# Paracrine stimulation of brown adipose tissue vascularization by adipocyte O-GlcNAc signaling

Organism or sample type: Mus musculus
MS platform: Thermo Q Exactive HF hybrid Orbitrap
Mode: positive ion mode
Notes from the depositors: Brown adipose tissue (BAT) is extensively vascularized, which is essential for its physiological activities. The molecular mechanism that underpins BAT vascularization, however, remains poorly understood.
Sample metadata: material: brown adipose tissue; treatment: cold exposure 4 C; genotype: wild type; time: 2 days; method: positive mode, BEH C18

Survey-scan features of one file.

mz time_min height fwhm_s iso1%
282.1385 9.63 4.1e5 2 -
480.3452 9.64 3.7e6 3 25
403.2819 9.64 9.9e5 3 32
427.2819 9.64 7.0e5 2 -
169.1201 9.64 7.0e5 7 -
365.2660 9.64 5.6e5 3 -
358.1885 9.64 4.2e5 3 -
349.2736 9.65 2.2e6 3 22
262.2716 9.65 1.6e6 3 -
294.2192 9.65 1.3e6 3 -
257.2607 9.65 1.3e6 2 -
356.1882 9.65 1.2e6 3 -
185.1151 9.65 1.1e6 12 -
376.3187 9.65 5.9e5 3 -
535.5206 9.65 5.6e5 2 46
205.0862 9.65 3.8e5 53 -
132.9584 9.66 2.8e6 4 -
460.2802 9.66 2.1e6 3 20
340.2158 9.66 2.0e6 2 -
101.0085 9.66 1.6e6 9 -
161.0123 9.66 1.3e6 3 -
301.3213 9.66 1.3e6 3 -
347.2556 9.66 1.2e6 4 -
127.9795 9.66 8.2e5 4 -
325.2737 9.66 6.4e5 4 -
176.9848 9.66 6.2e5 3 -
354.3365 9.66 4.3e5 2 -
213.1675 9.66 3.6e5 12 -
238.6262 9.67 1.5e6 2 -
548.3722 9.67 1.5e6 3 26
293.6626 9.67 3.5e5 2 -
172.0946 9.68 1.9e6 7 -
157.0837 9.68 3.9e5 20 -
510.3561 9.69 2.6e6 3 26
348.2872 9.69 2.4e6 2 -
140.0684 9.69 1.2e6 3 -
427.3031 9.69 9.6e5 2 -
73.0642 9.69 7.2e5 2 -
241.1774 9.69 6.0e5 7 -
506.3247 9.69 5.4e5 2 -
570.3533 9.69 4.8e5 2 -
70.5684 9.70 4.4e6 2 -
134.1177 9.70 4.3e6 14 8
352.1781 9.70 2.4e6 3 -
341.1773 9.70 2.3e6 3 -
309.2272 9.70 2.2e6 3 -
326.3052 9.70 2.2e6 3 -
308.1540 9.70 2.1e6 3 -
311.1891 9.70 2.0e6 3 -
279.1591 9.70 2.0e6 59 21
311.1513 9.70 1.9e6 3 -
350.1776 9.70 1.9e6 3 -
547.4043 9.70 1.8e6 2 -
325.2048 9.70 1.6e6 3 -
237.2214 9.70 1.3e6 3 -
327.1616 9.70 1.2e6 2 -
339.1842 9.70 9.6e5 2 -
354.1734 9.70 8.6e5 2 -
240.1571 9.70 8.6e5 8 -
494.5665 9.70 7.3e5 3 -
151.1160 9.70 6.2e5 2 -
559.5174 9.70 4.6e5 3 -
228.1209 9.70 4.4e5 7 -
482.3612 9.71 5.2e6 2 31
282.2665 9.71 3.2e6 4 -
537.5364 9.71 2.3e6 4 49
283.2758 9.71 2.0e6 4 -
590.4234 9.71 1.6e6 2 -
309.2421 9.71 1.4e6 2 -
574.4509 9.71 1.3e6 2 -
506.3612 9.71 1.1e6 2 -
561.5358 9.71 7.4e5 4 -
277.2137 9.71 6.4e5 2 -
408.3685 9.71 6.4e5 6 -
452.3951 9.71 6.1e5 5 -
195.1230 9.71 5.4e5 191 -
388.2540 9.71 5.0e5 27 -
413.3238 9.71 4.6e5 6 -
496.4216 9.71 4.5e5 5 -
111.0806 9.71 4.3e5 11 -
219.2110 9.71 4.0e5 3 -
391.3418 9.71 4.0e5 6 -
364.3420 9.71 3.9e5 6 -
184.1699 9.72 7.2e5 3 -
76.3155 9.72 5.9e5 4 -
73.2390 9.72 4.6e5 3 -
107.0857 9.72 3.5e5 11 -
811.6694 9.72 3.4e5 9 -
76.0640 9.72 4.1e6 4 -
76.0647 9.72 3.0e6 4 -
140.8861 9.72 2.6e6 3 -
140.8878 9.72 1.9e6 3 -
280.9753 9.72 1.6e6 3 -
569.5598 9.72 1.6e6 3 47
283.5919 9.72 1.6e6 3 -
723.1608 9.72 1.5e6 3 -
301.2530 9.72 1.3e6 3 57
226.2169 9.72 1.3e6 4 -
141.1369 9.72 1.0e6 3 -
76.3148 9.72 8.5e5 3 -
91.0544 9.72 7.5e5 4 -
240.2325 9.72 7.3e5 4 -
156.1386 9.72 7.3e5 5 -
141.1387 9.72 7.1e5 3 -
149.1327 9.72 7.0e5 4 -
441.8888 9.72 6.9e5 2 -
280.9794 9.72 6.3e5 3 -
169.6223 9.72 5.6e5 3 -
142.1229 9.72 4.7e5 4 -
568.5674 9.72 4.1e5 2 -
114.0915 9.72 4.1e5 7 -
100.0758 9.72 3.9e5 7 -
73.2396 9.72 3.8e5 5 -
128.1072 9.72 3.8e5 5 -
97.0649 9.72 3.5e5 6 -
146.3817 9.72 3.4e5 2 -
283.1749 9.72 3.4e5 3 -
274.2742 9.72 3.3e5 12 -
288.2870 9.73 5.4e6 7 22
247.2422 9.73 4.1e6 4 17
305.2589 9.73 2.8e6 3 -
70.8194 9.73 2.4e6 5 -
366.2317 9.73 2.4e6 4 27
367.1945 9.73 2.3e6 3 -
383.1668 9.73 2.2e6 3 -
382.2041 9.73 1.9e6 3 -
70.8200 9.73 1.8e6 5 -
198.1856 9.73 1.2e6 3 -
212.2012 9.73 1.1e6 4 -
664.4394 9.73 1.0e6 2 -
385.1672 9.73 9.3e5 3 -
170.1542 9.73 8.6e5 3 -
163.1484 9.73 8.1e5 2 -
135.1171 9.73 8.1e5 3 -
373.2115 9.73 7.0e5 2 -
283.5878 9.73 7.0e5 3 -
281.9374 9.73 5.6e5 4 -
384.2046 9.73 5.4e5 4 -
369.2977 9.73 5.3e5 6 -
93.0700 9.73 4.5e5 9 -
287.2857 9.73 3.9e5 3 -
151.0967 9.73 3.9e5 6 -
311.2367 9.74 1.9e6 3 -
325.7554 9.74 1.5e6 2 -
382.1699 9.74 9.1e5 2 -
302.9414 9.74 8.6e5 4 -
280.9709 9.74 6.5e5 4 -
381.2071 9.74 6.1e5 4 -
457.3503 9.74 4.5e5 5 -
82.3106 9.74 4.2e5 2 -
239.2371 9.75 2.6e6 3 -
369.2402 9.75 2.6e6 3 26
88.3151 9.75 1.3e6 3 -
683.5432 9.75 1.3e6 2 -
415.2369 9.75 1.2e6 2 -
350.2560 9.75 1.2e6 5 -
337.2923 9.75 1.1e6 3 -
88.3160 9.75 9.8e5 3 -
257.2474 9.75 8.5e5 2 -
239.1490 9.75 5.5e5 22 -
607.0277 9.75 5.4e5 2 -
82.8197 9.75 4.2e5 3 -
508.3768 9.76 1.0e6 3 -
261.1309 9.76 7.6e5 175 -
177.1640 9.76 4.5e5 6 -
141.0313 9.76 4.1e5 3 -
177.9809 9.76 3.4e5 2 -
167.1058 9.76 3.2e5 3 -
359.1666 9.77 5.3e6 2 20
343.1943 9.77 4.7e6 2 24
221.1538 9.77 1.6e6 2 -
358.1697 9.77 1.5e6 2 -
230.1445 9.77 1.4e6 26 -
363.1627 9.77 1.3e6 2 -
173.9851 9.77 1.1e6 4 -
235.1693 9.77 1.0e6 3 -
118.9792 9.77 6.8e5 3 -
519.4503 9.77 5.7e5 2 -
76.3106 9.77 5.7e5 2 -
207.1382 9.77 5.3e5 3 -
161.0962 9.77 4.7e5 2 -
113.0962 9.77 4.2e5 14 -
344.2278 9.77 4.0e5 86 -
137.1326 9.77 3.7e5 4 -
191.1797 9.77 3.4e5 6 -
313.2347 9.78 4.2e6 2 -
482.3246 9.78 3.4e6 3 29
100.1122 9.78 2.0e6 15 -
300.2016 9.78 4.1e5 43 -
420.3448 9.78 3.4e5 3 -
210.1103 9.79 1.3e6 4 -
325.3212 9.79 1.0e6 6 -
616.4382 9.79 8.3e5 2 -
522.5978 9.79 6.7e5 3 -
398.3625 9.79 6.0e5 3 -
127.1119 9.79 3.7e5 5 -
337.2403 9.79 3.4e5 5 -
134.1177 9.79 5.3e6 2 -
88.0758 9.79 1.5e6 3 -
76.0758 9.79 1.1e6 5 -
188.1283 9.79 1.1e6 6 -
111.1169 9.79 9.3e5 4 -
337.2347 9.79 7.6e5 4 -
617.5115 9.79 5.3e5 4 -
377.2660 9.79 4.1e5 3 -
334.1697 9.80 5.3e6 4 19
325.2112 9.80 3.9e6 2 -
339.1625 9.80 3.8e6 4 17
363.3079 9.80 3.5e6 2 -
106.0864 9.80 3.5e6 5 -
172.1333 9.80 3.4e6 3 9
303.2168 9.80 2.8e6 5 13
94.8189 9.80 2.6e6 2 -
615.4063 9.80 2.5e6 3 43
94.8199 9.80 1.7e6 2 -
337.2048 9.80 1.7e6 4 23
321.2274 9.80 1.4e6 4 -
675.4864 9.80 1.3e6 2 39
283.2633 9.80 1.2e6 3 -
333.1715 9.80 1.2e6 4 -
366.1850 9.80 1.1e6 4 -
561.4878 9.80 1.1e6 3 37
185.1538 9.80 1.0e6 3 -
279.2318 9.80 9.5e5 3 -
583.4574 9.80 8.6e5 3 61
183.1379 9.80 8.5e5 4 -
169.1225 9.80 7.9e5 3 -
181.1589 9.80 7.7e5 3 -
171.1381 9.80 7.6e5 3 -
365.1998 9.80 6.9e5 5 -
125.1326 9.80 6.6e5 2 -
296.2584 9.80 6.3e5 4 -
147.1170 9.80 5.6e5 3 -
132.1021 9.80 4.8e5 80 -
157.1225 9.80 4.6e5 3 -
293.2472 9.80 4.4e5 3 -
70.3107 9.80 3.9e5 2 -
386.3263 9.80 3.9e5 2 -
349.1832 9.80 3.8e5 7 -
221.2265 9.80 3.7e5 4 -
337.2720 9.80 3.7e5 4 -
139.1483 9.80 3.6e5 3 -
304.2187 9.80 3.5e5 4 -
125.0963 9.80 3.3e5 7 -
211.1695 9.81 3.0e6 3 -
245.2264 9.81 2.4e6 3 20
109.1013 9.81 1.7e6 7 -
179.1432 9.81 1.3e6 2 -
95.0856 9.81 1.3e6 7 -
225.1851 9.81 1.3e6 3 -
614.4099 9.81 1.1e6 3 -
199.1695 9.81 1.0e6 3 -
197.1539 9.81 9.2e5 3 -
97.1013 9.81 8.8e5 3 -
207.1745 9.81 7.5e5 3 -
165.1276 9.81 7.5e5 3 -
155.1067 9.81 7.2e5 4 -
297.2788 9.81 7.2e5 3 -
167.1433 9.81 7.0e5 3 -
83.0856 9.81 7.0e5 3 -
284.2947 9.81 6.7e5 4 -
295.2630 9.81 5.4e5 3 -
151.1119 9.81 5.0e5 4 -
121.1013 9.81 4.7e5 6 -
153.1276 9.81 4.7e5 6 -
297.2423 9.81 4.3e5 3 -
139.1119 9.81 4.0e5 26 -
123.1169 9.81 4.0e5 7 -
143.1068 9.81 3.7e5 3 -
239.2006 9.81 3.7e5 3 -
221.1901 9.81 3.6e5 4 -
105.0700 9.81 3.5e5 7 -
189.1640 9.81 3.3e5 4 -
270.2791 9.82 3.6e6 2 20
193.1590 9.82 2.9e6 3 -
330.2766 9.82 1.9e6 5 17
244.1908 9.82 1.8e6 3 -
226.1803 9.82 1.7e6 3 -
459.8092 9.82 1.6e6 2 -
175.1483 9.82 1.5e6 3 -
250.1778 9.82 1.4e6 2 -
323.2580 9.82 1.2e6 2 -
292.2610 9.82 9.5e5 2 -
424.2823 9.82 7.4e5 2 -
243.1955 9.82 7.4e5 2 -
133.1013 9.82 4.7e5 3 -
161.1326 9.82 4.4e5 4 -
314.3053 9.82 4.3e5 5 -
165.1640 9.82 3.2e5 6 -
543.3454 9.83 3.7e6 2 51
104.1071 9.83 3.1e6 4 -
530.3799 9.83 2.2e6 3 27
429.7687 9.83 2.2e6 3 40
562.3274 9.83 2.0e6 3 22
131.0910 9.83 1.7e6 2 -
551.3316 9.83 1.7e6 2 -
131.0926 9.83 1.3e6 2 -
429.2705 9.83 1.2e6 2 -
136.5865 9.83 1.1e6 2 -
413.7940 9.83 1.0e6 2 -
535.3565 9.83 9.9e5 2 55
136.5882 9.83 8.0e5 2 -
131.3419 9.83 4.6e5 2 -
310.1620 9.83 4.5e5 3 -
98.9843 9.83 3.6e5 2 -
614.3406 9.83 3.2e5 2 -
289.6487 9.84 8.5e5 3 38
522.3222 9.84 3.6e5 2 -
504.3067 9.85 1.9e6 3 29
385.1825 9.85 1.3e6 2 -
369.2100 9.85 1.2e6 2 -
281.6626 9.85 1.1e6 3 -
400.7592 9.85 6.2e5 3 44
387.1827 9.85 5.6e5 2 -
260.6392 9.86 5.1e5 2 -
375.2270 9.86 3.7e5 2 -
74.0601 9.87 1.4e6 11 -
432.2773 9.87 9.4e5 2 -
550.3878 9.87 8.9e5 3 -
269.2475 9.87 7.0e5 3 -
256.2272 9.87 6.7e5 3 -
572.3692 9.87 6.4e5 2 -
318.2766 9.87 5.8e5 6 -
184.9858 9.87 3.5e5 8 -
307.1943 9.88 1.9e6 3 -
323.1667 9.88 1.3e6 3 -
296.2947 9.88 1.1e6 7 19
322.1698 9.88 6.0e5 2 -
355.1930 9.88 5.8e5 2 -
323.2430 9.88 5.7e5 2 -
325.1671 9.88 4.9e5 2 -
242.2116 9.89 4.5e6 3 14
250.1778 9.89 2.2e6 3 14
221.1752 9.89 1.1e6 3 -
145.9546 9.89 7.1e5 10 -
150.9690 9.89 6.1e5 10 -
793.6279 9.89 5.9e5 2 -
431.3845 9.89 5.4e5 3 -
349.2712 9.89 4.9e5 3 -
508.3405 9.89 4.4e5 3 -
161.9697 9.89 4.1e5 10 -
647.5702 9.90 1.0e6 3 39
424.2826 9.90 8.1e5 3 23
625.5878 9.90 6.5e5 2 -
113.9638 9.90 4.2e5 10 -
362.3030 9.90 4.1e5 3 -
220.1674 9.90 3.7e5 3 -
327.2892 9.90 3.3e5 5 -
367.2818 9.90 2.1e6 2 19
159.9693 9.90 7.1e5 10 -
241.1775 9.90 6.0e5 11 -
345.2100 9.91 5.0e6 3 22
324.2896 9.91 2.9e6 3 20
329.2327 9.91 1.8e6 3 18
360.1855 9.91 1.7e6 3 23
351.2269 9.91 1.5e6 6 18
365.1782 9.91 9.7e5 2 -
591.4965 9.91 8.2e5 7 31
359.1871 9.91 3.7e5 2 -
289.2526 9.91 3.4e5 2 -
175.9854 9.92 1.0e6 10 -
149.0124 9.92 9.1e5 10 -
337.2712 9.92 7.3e5 3 -
163.9878 9.92 6.1e5 10 -
177.9809 9.92 4.2e5 9 -
141.9588 9.93 5.2e6 10 -
132.9584 9.93 3.5e6 10 -
131.9615 9.93 2.3e6 10 -
101.0085 9.93 2.2e6 11 12
133.0347 9.93 2.0e6 10 12
143.9592 9.93 1.9e6 10 -
161.0123 9.93 1.8e6 7 -
140.9619 9.93 1.6e6 11 -
173.9850 9.93 1.1e6 10 -
118.9792 9.93 9.9e5 8 -
164.9847 9.93 9.8e5 10 -
130.9877 9.93 9.2e5 10 -
97.9689 9.93 9.1e5 10 -
127.9795 9.93 9.1e5 8 -
98.9615 9.93 8.6e5 10 -
166.9851 9.93 7.9e5 10 -
134.9966 9.93 7.4e5 10 -
176.9847 9.93 6.8e5 7 -
334.3105 9.93 6.3e5 4 29
177.0073 9.93 5.4e5 7 -
115.0367 9.93 5.0e5 10 -
88.9685 9.93 4.4e5 10 -
136.9543 9.93 4.1e5 10 -
120.9796 9.93 4.0e5 7 -
149.9721 9.93 3.8e5 10 -
129.9799 9.93 3.7e5 9 -
106.9639 9.93 3.7e5 10 -
178.9851 9.93 3.4e5 8 -
134.9588 9.94 1.0e6 10 -
119.0191 9.94 9.5e5 11 -
169.1201 9.94 8.4e5 11 -
125.9864 9.94 6.7e5 11 -
144.9810 9.94 3.7e5 10 -
145.0473 9.94 3.5e5 8 -
152.9694 9.94 3.5e5 7 -
